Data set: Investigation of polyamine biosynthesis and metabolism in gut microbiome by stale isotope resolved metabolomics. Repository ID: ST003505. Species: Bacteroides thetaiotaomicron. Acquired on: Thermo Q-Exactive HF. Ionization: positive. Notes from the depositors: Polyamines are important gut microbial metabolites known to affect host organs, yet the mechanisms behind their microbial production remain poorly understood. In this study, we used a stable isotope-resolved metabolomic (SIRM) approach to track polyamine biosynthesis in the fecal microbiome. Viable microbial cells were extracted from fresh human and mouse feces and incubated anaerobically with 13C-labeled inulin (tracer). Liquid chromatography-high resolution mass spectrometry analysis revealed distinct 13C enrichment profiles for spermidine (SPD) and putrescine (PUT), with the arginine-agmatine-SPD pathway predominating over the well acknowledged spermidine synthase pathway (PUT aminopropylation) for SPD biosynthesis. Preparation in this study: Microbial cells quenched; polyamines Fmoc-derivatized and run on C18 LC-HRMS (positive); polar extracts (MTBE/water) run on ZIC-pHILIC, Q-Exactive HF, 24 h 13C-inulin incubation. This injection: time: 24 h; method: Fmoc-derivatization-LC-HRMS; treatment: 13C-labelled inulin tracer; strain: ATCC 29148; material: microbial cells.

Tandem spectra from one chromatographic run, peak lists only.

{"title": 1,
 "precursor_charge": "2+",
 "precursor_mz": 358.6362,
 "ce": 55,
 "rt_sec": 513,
 "mz": [70.0659,73.0292,88.0763,102.0920,121.0651,136.0620,138.0342,163.0296,167.0857,178.0779,179.0858,180.0892,181.0401,227.0706,245.0811,286.3101,312.3261],
 "int": [0.062,0.122,0.095,0.042,0.049,0.062,0.041,0.092,0.047,0.479,1.000,0.114,0.075,0.041,0.047,0.049,0.091]}

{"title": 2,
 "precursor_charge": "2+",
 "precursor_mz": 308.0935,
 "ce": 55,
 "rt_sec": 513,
 "mz": [56.9656,154.9076,172.0282,178.0779,179.0858,180.0890,190.0388,197.9136,241.0538,273.0434,320.9858],
 "int": [0.044,0.090,0.053,0.795,1.000,0.103,0.083,0.109,0.087,0.114,0.059]}

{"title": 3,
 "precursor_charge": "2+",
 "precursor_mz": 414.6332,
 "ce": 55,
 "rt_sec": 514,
 "mz": [164.0233,178.0779,179.0858,180.0891,182.0339,253.0534,271.0645,273.0438],
 "int": [0.193,0.472,1.000,0.111,0.096,0.044,0.041,0.049]}

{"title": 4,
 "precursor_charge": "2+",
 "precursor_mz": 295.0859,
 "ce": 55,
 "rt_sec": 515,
 "mz": [56.9656,70.0659,99.9710,128.0021,164.0231,178.0778,179.0858,180.0890,182.0337,203.0197,241.0537,255.0331,273.0435],
 "int": [0.089,0.088,0.042,0.042,0.137,0.580,1.000,0.162,0.059,0.043,0.120,0.049,0.148]}

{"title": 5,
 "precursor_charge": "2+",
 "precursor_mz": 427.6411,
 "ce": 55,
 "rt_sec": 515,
 "mz": [154.0179,172.0282,178.0779,179.0858,180.0890,190.0388,208.0493,241.0537,255.0329,271.0643,273.0436,292.1008,324.0914],
 "int": [0.050,0.062,0.530,1.000,0.137,0.133,0.047,0.121,0.049,0.042,0.119,0.051,0.048]}

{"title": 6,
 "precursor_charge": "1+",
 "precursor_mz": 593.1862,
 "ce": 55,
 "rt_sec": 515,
 "mz": [120.0239,122.0396,124.0188,132.0238,147.0346,149.0503,155.0399,178.0779,179.0858,180.0891],
 "int": [0.065,0.131,0.061,0.324,0.069,0.292,0.042,0.471,1.000,0.080]}

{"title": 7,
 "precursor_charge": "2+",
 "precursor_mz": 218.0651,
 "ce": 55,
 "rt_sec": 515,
 "mz": [56.9657,68.0502,70.0660,72.9379,84.0814,85.0847,114.0553,129.1024,130.0864,141.9951,143.9957,145.0034,160.0057,165.0700,177.0700,178.0779,179.0861,180.0891,183.0216,202.6555,203.1433,241.0158,304.8632],
 "int": [0.084,0.068,0.083,0.060,0.418,0.047,0.048,0.081,0.074,0.274,0.048,0.040,0.118,0.067,0.073,0.560,1.000,0.409,0.052,0.143,0.049,0.068,0.054]}

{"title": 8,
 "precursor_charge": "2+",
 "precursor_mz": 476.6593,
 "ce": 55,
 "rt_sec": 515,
 "mz": [178.0778,179.0857,180.0891,241.0537,253.0538,255.0332,259.0645,271.0644,273.0434,292.1010,324.0913],
 "int": [0.442,1.000,0.120,0.139,0.041,0.055,0.041,0.040,0.182,0.073,0.045]}

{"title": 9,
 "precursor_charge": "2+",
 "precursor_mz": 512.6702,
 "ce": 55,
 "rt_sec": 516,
 "mz": [114.0553,116.0709,178.0778,179.0857,180.0890,223.0435,241.0537,253.0538,255.0330,259.0643,271.0642,273.0435,274.0470,291.0537,292.1008,324.0906],
 "int": [0.067,0.042,0.410,1.000,0.147,0.042,0.253,0.078,0.090,0.077,0.054,0.312,0.041,0.065,0.134,0.057]}

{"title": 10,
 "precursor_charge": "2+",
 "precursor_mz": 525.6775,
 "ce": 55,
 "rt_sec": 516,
 "mz": [114.0553,116.0709,178.0778,179.0857,180.0890,223.0431,241.0536,253.0538,255.0329,259.0643,271.0643,273.0435,291.0541,292.1009,310.1118,324.0908,394.0961],
 "int": [0.123,0.074,0.370,1.000,0.131,0.044,0.297,0.081,0.124,0.076,0.077,0.357,0.063,0.147,0.046,0.083,0.046]}

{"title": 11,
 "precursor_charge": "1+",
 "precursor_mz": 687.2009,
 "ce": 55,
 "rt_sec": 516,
 "mz": [56.9656,154.0176,172.0281,178.0778,179.0857,180.0891,223.0430,241.0536,242.0571,253.0536,255.0329,259.0643,264.0696,271.0281,271.0640,273.0434,274.0467,278.0493,291.0540,292.1008,296.0593,306.0816,310.1116,324.0909],
 "int": [0.073,0.051,0.062,0.125,0.283,0.041,0.118,0.823,0.050,0.137,0.296,0.243,0.099,0.094,0.118,1.000,0.054,0.041,0.192,0.206,0.106,0.054,0.071,0.118]}

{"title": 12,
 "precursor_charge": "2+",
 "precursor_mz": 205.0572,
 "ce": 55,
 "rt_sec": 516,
 "mz": [57.0707,65.0393,65.9407,68.5692,68.5900,72.9379,74.4402,90.9483,95.0494,104.9082,105.0704,113.9641,119.0855,120.0446,120.0811,121.0288,129.0876,131.9745,149.0234,177.0703,178.0777,179.0859,180.0897,203.3345,203.3468,241.0158,294.8779,304.8696],
 "int": [0.119,0.063,0.072,0.065,0.062,0.084,0.063,0.064,0.058,0.136,0.293,0.123,0.078,0.172,0.110,0.169,0.058,0.078,1.000,0.163,0.329,0.572,0.086,0.192,0.108,0.072,0.056,0.219]}

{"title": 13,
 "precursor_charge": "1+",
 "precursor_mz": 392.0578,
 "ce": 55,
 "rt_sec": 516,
 "mz": [139.9796,149.0235,165.0701,166.0732,178.0779,179.0858,239.0154,252.9949,268.9897,271.0054,287.0003,288.0470,308.0728,322.0528],
 "int": [0.062,0.049,1.000,0.042,0.100,0.184,0.210,0.061,0.123,0.107,0.055,0.074,0.045,0.046]}

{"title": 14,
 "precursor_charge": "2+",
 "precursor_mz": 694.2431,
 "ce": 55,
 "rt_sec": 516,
 "mz": [114.0553,116.0709,178.0778,179.0857,180.0890,223.0433,241.0537,253.0536,255.0329,259.0644,271.0642,273.0435,291.0541,292.1009,306.0801,310.1116,322.1112,324.0908,376.0863,394.0963],
 "int": [0.120,0.080,0.341,1.000,0.115,0.046,0.332,0.089,0.130,0.092,0.082,0.344,0.065,0.184,0.042,0.052,0.053,0.106,0.047,0.084]}

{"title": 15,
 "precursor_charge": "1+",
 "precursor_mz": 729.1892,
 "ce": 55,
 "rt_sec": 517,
 "mz": [68.0502,139.9794,157.9900,165.0700,166.0777,178.0778,179.0859,181.0649,183.0216,223.0204,239.0154,252.9947,255.0104,268.9896,271.0052,280.0421,287.0002,288.0470,294.0213,308.0732,320.0370,322.0526],
 "int": [0.047,0.146,0.050,1.000,0.098,0.088,0.146,0.045,0.043,0.070,0.354,0.180,0.063,0.249,0.294,0.040,0.102,0.202,0.068,0.276,0.053,0.228]}

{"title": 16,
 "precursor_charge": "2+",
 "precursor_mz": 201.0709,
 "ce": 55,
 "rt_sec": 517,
 "mz": [128.0559,138.0400,146.0664,156.0506,172.0457,178.0779,179.0858,180.0891,190.0559],
 "int": [0.146,0.041,0.076,0.264,0.118,0.547,1.000,0.123,0.068]}

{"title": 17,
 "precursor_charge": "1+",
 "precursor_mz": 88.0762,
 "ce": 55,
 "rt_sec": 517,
 "mz": [60.9988,65.9927,66.0682,66.0875,70.0659,88.0763],
 "int": [0.005,0.006,0.006,0.005,0.007,1.000]}

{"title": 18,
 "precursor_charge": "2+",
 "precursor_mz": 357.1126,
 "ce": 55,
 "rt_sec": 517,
 "mz": [55.0550,70.0658,88.0763,106.0868,178.0778,179.0858,180.0889,202.5111,223.0430,241.0536,253.0536,255.0329,259.0649,271.0647,273.0435,291.0536,292.1008,304.8751,324.0905,338.3411],
 "int": [0.043,0.078,0.128,0.056,0.708,1.000,0.133,0.054,0.071,0.257,0.051,0.168,0.059,0.041,0.278,0.047,0.127,0.045,0.056,0.041]}

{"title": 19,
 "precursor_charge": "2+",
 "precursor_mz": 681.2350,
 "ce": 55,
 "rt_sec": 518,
 "mz": [114.0553,116.0709,178.0778,179.0857,180.0890,241.0536,253.0537,255.0327,259.0643,271.0641,273.0434,291.0543,292.1008,324.0909,394.0962],
 "int": [0.080,0.048,0.373,1.000,0.119,0.221,0.068,0.078,0.079,0.056,0.274,0.059,0.129,0.060,0.075]}

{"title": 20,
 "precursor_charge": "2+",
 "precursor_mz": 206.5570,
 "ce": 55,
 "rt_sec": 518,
 "mz": [50.8947,56.6322,56.6633,58.7507,60.9882,65.8836,67.0550,71.3850,72.0656,91.0549,95.0864,102.0841,112.5623,115.9647,116.0532,119.0862,133.1015,146.6804,150.0268,150.2949,153.0246,175.2091,178.0779,179.0856,214.2882,304.8756,381.3565,395.1100],
 "int": [0.121,0.135,0.141,0.143,0.137,0.156,0.146,0.113,0.117,0.189,0.149,0.118,0.123,0.153,0.131,0.181,0.125,0.110,0.145,0.130,0.115,0.123,0.529,1.000,0.118,0.141,0.123,0.137]}

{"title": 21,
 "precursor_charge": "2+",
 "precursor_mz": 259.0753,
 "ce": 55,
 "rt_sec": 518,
 "mz": [56.9656,91.0547,99.9710,116.0167,117.9814,120.0811,143.0729,154.9075,178.0778,179.0860,180.0890,183.0919,203.4369,241.0534,253.0539,255.0328,271.0641,273.0435,291.0538,304.8704],
 "int": [0.041,0.047,0.041,0.085,0.060,0.047,0.113,0.062,0.828,1.000,0.168,0.050,0.064,0.194,0.072,0.077,0.088,0.221,0.040,0.046]}

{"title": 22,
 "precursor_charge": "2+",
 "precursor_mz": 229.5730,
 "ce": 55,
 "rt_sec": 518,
 "mz": [56.9656,70.0659,154.0177,172.0282,178.0778,179.0857,180.0890,188.0232,190.0388,195.0443,208.0494],
 "int": [0.086,0.058,0.256,0.332,0.323,1.000,0.140,0.050,0.160,0.040,0.058]}

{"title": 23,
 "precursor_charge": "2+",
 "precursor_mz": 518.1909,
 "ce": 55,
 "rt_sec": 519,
 "mz": [114.0553,116.0710,128.0559,146.0664,178.0779,179.0858,180.0890,306.1346,308.1136],
 "int": [0.118,0.068,0.154,0.076,0.386,1.000,0.135,0.065,0.072]}

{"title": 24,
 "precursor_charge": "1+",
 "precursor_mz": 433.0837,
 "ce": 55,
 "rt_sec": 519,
 "mz": [165.0701,175.1232,178.0779,179.0858,180.0891,193.1337,239.0154,268.9890],
 "int": [0.292,0.053,0.399,1.000,0.147,0.090,0.069,0.043]}

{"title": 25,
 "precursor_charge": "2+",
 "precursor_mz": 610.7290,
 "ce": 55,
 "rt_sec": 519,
 "mz": [114.0553,116.0709,178.0779,179.0857,180.0890,272.0555,306.1122,324.1230,340.1180,350.1021,368.1129],
 "int": [0.077,0.048,0.385,1.000,0.128,0.129,0.045,0.064,0.045,0.061,0.169]}

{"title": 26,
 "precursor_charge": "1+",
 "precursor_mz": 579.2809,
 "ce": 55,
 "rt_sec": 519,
 "mz": [70.0659,127.0866,178.0778,179.0857,180.0891],
 "int": [0.739,0.042,0.415,1.000,0.098]}

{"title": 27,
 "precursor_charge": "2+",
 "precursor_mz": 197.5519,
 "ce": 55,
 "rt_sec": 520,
 "mz": [56.9657,70.0659,136.0071,141.9953,152.0622,153.0702,154.0177,172.0283,178.0779,179.0860,180.0891,190.0389],
 "int": [0.126,0.083,0.045,0.057,0.062,0.147,0.244,0.285,0.696,1.000,0.198,0.094]}

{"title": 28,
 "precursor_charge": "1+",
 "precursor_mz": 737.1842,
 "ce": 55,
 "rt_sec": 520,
 "mz": [70.0659,132.9867,165.0701,166.0734,177.9843,178.0779,179.0859,179.9999,298.0571],
 "int": [0.084,0.081,1.000,0.065,0.055,0.099,0.177,0.046,0.289]}

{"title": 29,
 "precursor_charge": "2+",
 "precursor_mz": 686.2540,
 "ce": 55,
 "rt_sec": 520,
 "mz": [114.0555,128.0560,178.0780,179.0859,180.0891,241.0540,271.0645,273.0437,292.1007,306.1339,308.1136],
 "int": [0.054,0.109,0.419,1.000,0.124,0.111,0.049,0.117,0.065,0.075,0.049]}

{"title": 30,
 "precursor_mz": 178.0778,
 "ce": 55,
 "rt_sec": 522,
 "mz": [152.0620,176.0622,178.0774],
 "int": [0.005,0.005,1.000]}

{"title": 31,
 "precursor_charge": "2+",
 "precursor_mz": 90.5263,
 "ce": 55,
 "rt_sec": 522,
 "mz": [55.0551,56.9656,65.0394,65.8385,65.8760,67.8075,68.6433,68.9528,72.0816,72.9379,74.3109,74.3763,76.0214,76.5160,77.3215,77.5864,77.5903,84.5437,87.0047,101.8612,105.3747,113.9641,115.9646,125.3554,131.9745,154.9903,163.5334,171.9499],
 "int": [0.146,0.252,0.282,0.111,0.110,0.101,0.098,0.197,0.278,0.174,0.114,0.118,0.112,0.188,0.099,0.124,0.118,0.118,0.433,0.121,0.114,1.000,0.155,0.109,0.320,0.146,0.098,0.101]}

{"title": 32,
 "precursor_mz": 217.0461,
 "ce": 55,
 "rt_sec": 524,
 "mz": [68.0502,70.0659,72.9378,84.0814,90.9483,141.9951,160.0057,165.0700,178.0778,179.0858,180.0890,183.0216],
 "int": [0.086,0.111,0.106,0.065,0.054,0.399,0.162,0.060,0.692,1.000,0.148,0.062]}

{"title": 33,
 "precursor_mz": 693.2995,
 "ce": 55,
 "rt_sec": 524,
 "mz": [70.0659,114.0554,116.0709,178.0778,179.0856,223.0433,241.0536,253.0537,255.0329,259.0643,271.0278,271.0642,273.0435,291.0545,292.1011,324.0901],
 "int": [0.401,0.161,0.046,0.503,1.000,0.067,0.425,0.070,0.199,0.105,0.043,0.065,0.421,0.091,0.148,0.083]}

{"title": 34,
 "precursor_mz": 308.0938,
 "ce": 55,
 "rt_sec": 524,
 "mz": [56.9656,84.0813,154.0177,165.0701,167.0856,172.0282,178.0779,179.0860,180.0890,190.0394,208.0495,241.0535,255.0324,259.0645,273.0435,291.0540,292.1013],
 "int": [0.115,0.060,0.083,0.147,0.049,0.095,1.000,0.884,0.115,0.134,0.051,0.194,0.084,0.048,0.235,0.042,0.043]}

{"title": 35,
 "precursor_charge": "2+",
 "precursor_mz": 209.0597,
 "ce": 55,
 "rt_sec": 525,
 "mz": [56.9656,70.0659,136.0072,153.0701,154.0177,172.0283,178.0779,179.0858,180.0891,181.0649,188.0231,190.0388],
 "int": [0.130,0.061,0.079,0.058,0.378,0.327,0.501,1.000,0.160,0.186,0.047,0.134]}

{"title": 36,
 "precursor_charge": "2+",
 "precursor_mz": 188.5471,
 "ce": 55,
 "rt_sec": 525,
 "mz": [56.9656,70.0660,86.0971,154.0177,172.0283,177.0335,178.0779,179.0860,180.0891,195.0438,202.7030,304.8695],
 "int": [0.191,0.094,0.047,0.340,0.365,0.051,0.829,1.000,0.162,0.054,0.086,0.061]}

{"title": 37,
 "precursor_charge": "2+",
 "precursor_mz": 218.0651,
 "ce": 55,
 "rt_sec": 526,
 "mz": [65.7907,65.9153,66.0983,68.0503,70.0659,74.2352,74.2435,74.2678,74.3261,77.4853,89.6823,114.0553,141.9950,143.9959,154.0795,160.0059,175.3093,178.0777,179.0860,180.0894,185.6912,207.4425,249.8315,250.1785,276.7665,287.7298,304.8675,364.2773],
 "int": [0.059,0.057,0.064,0.064,0.088,0.073,0.068,0.056,0.069,0.054,0.058,0.089,0.397,0.059,0.063,0.153,0.059,0.486,1.000,0.224,0.056,0.144,0.063,0.056,0.062,0.055,0.110,0.067]}

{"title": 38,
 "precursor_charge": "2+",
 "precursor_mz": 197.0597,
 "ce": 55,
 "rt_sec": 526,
 "mz": [152.0622,153.0700,154.0733,169.0649,178.0779,179.0732,179.0857,197.0598],
 "int": [0.377,1.000,0.064,0.081,0.098,0.109,0.164,0.917]}

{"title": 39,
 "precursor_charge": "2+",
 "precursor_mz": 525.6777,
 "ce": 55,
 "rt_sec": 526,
 "mz": [114.0553,116.0709,154.0176,178.0778,179.0858,180.0891,223.0434,241.0536,242.0565,253.0537,255.0329,259.0644,271.0643,273.0434,274.0469,291.0546,292.1011,306.0810,310.1117,322.1118,324.0909,394.0962],
 "int": [0.136,0.092,0.041,0.404,1.000,0.126,0.069,0.370,0.044,0.089,0.199,0.106,0.067,0.411,0.041,0.073,0.194,0.046,0.065,0.054,0.102,0.052]}

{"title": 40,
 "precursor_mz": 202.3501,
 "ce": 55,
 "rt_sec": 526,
 "mz": [56.9656,68.0503,70.0659,120.0810,128.0558,129.0568,130.0533,140.0376,146.0600,146.0662,156.0511,157.0521,157.0760,158.0484,172.0456,178.0779,179.0868,180.0891],
 "int": [0.092,0.047,0.041,0.051,0.087,0.093,0.088,0.042,0.078,0.049,0.172,0.133,0.049,0.120,0.045,0.996,1.000,0.498]}

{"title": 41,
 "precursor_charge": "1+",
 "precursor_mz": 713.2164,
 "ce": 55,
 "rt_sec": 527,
 "mz": [56.9656,154.0177,172.0282,179.0858,223.0431,241.0537,242.0570,253.0536,255.0329,259.0643,264.0698,271.0280,271.0642,273.0435,274.0469,278.0492,291.0541,292.1009,296.0595,306.0800,310.1115,324.0907],
 "int": [0.057,0.065,0.064,0.073,0.166,0.873,0.049,0.130,0.402,0.244,0.073,0.105,0.095,1.000,0.060,0.040,0.178,0.247,0.072,0.058,0.057,0.127]}

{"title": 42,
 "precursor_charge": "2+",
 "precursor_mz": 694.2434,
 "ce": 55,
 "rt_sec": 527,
 "mz": [114.0553,116.0709,178.0778,179.0857,180.0890,223.0431,241.0537,253.0538,255.0330,259.0641,271.0641,273.0435,291.0539,292.1009,306.0803,310.1117,322.1118,324.0906,376.0859,394.0962],
 "int": [0.124,0.087,0.324,1.000,0.105,0.054,0.300,0.102,0.136,0.090,0.086,0.327,0.061,0.206,0.052,0.064,0.056,0.114,0.050,0.121]}

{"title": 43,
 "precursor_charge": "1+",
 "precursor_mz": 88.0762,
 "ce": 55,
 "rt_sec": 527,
 "mz": [65.9921,70.0660,72.0452,88.0763],
 "int": [0.005,0.009,0.006,1.000]}

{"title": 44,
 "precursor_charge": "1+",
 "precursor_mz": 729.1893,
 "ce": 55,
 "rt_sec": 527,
 "mz": [139.9794,157.9902,165.0700,166.0791,178.0780,179.0860,181.0649,223.0207,239.0154,252.9947,255.0103,268.9896,271.0052,287.0002,288.0471,294.0211,308.0732,320.0369,322.0526],
 "int": [0.129,0.040,1.000,0.086,0.054,0.076,0.055,0.104,0.366,0.200,0.069,0.224,0.281,0.105,0.195,0.043,0.283,0.056,0.208]}

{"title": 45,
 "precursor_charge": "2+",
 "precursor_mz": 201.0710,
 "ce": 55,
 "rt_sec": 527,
 "mz": [70.0658,128.0559,138.0401,146.0663,156.0507,172.0457,178.0779,179.0859,180.0890,190.0562],
 "int": [0.044,0.153,0.058,0.090,0.279,0.114,0.583,1.000,0.122,0.074]}

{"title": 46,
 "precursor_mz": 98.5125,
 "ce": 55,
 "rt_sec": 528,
 "mz": [56.9656,70.0659,81.0705,87.0047],
 "int": [1.000,0.243,0.077,0.081]}

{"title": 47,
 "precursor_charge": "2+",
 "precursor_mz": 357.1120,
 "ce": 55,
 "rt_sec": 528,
 "mz": [178.0779,179.0859,180.0889,203.2804,223.0431,241.0538,253.0539,255.0330,259.0644,271.0644,273.0435,291.0538,292.1010,324.0905],
 "int": [0.625,1.000,0.108,0.046,0.068,0.249,0.066,0.140,0.066,0.067,0.268,0.053,0.116,0.054]}

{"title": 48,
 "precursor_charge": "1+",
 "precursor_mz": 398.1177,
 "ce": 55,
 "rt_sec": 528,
 "mz": [70.0658,81.0705,84.0813,98.0968,119.0857,146.1173,158.0394,176.0498,178.0778,179.0857,180.0892,203.0760],
 "int": [0.048,0.042,0.045,0.044,0.056,0.045,0.152,0.050,0.406,1.000,0.088,0.093]}

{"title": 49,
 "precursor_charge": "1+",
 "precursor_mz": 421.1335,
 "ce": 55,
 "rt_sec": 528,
 "mz": [158.0394,176.0500,178.0779,179.0858,180.0891],
 "int": [0.223,0.060,0.407,1.000,0.087]}

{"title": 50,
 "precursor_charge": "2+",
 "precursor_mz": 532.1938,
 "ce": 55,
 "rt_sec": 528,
 "mz": [84.0815,154.0177,172.0282,178.0779,179.0858,180.0891,190.0389,208.0494,213.0548,241.0538,255.0330,273.0435,292.1006,326.1028],
 "int": [0.040,0.047,0.069,0.425,1.000,0.120,0.134,0.053,0.055,0.094,0.043,0.105,0.050,0.052]}

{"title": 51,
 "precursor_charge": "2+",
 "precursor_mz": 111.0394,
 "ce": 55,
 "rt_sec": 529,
 "mz": [51.4924,55.0552,59.4317,61.7501,65.7896,65.8037,65.8446,68.2923,69.0707,70.9426,71.3115,71.3886,71.4197,71.4579,74.2294,74.2651,74.3649,75.8389,77.4590,77.5208,77.9182,79.7226,92.5843,96.5315,105.5367,130.5879,173.3528,203.3385],
 "int": [0.174,0.161,0.161,0.190,0.267,0.185,0.216,0.202,0.225,0.320,0.194,0.179,0.178,0.198,0.168,0.159,0.178,0.172,0.272,0.187,0.221,0.169,0.202,0.267,0.251,0.182,0.180,1.000]}
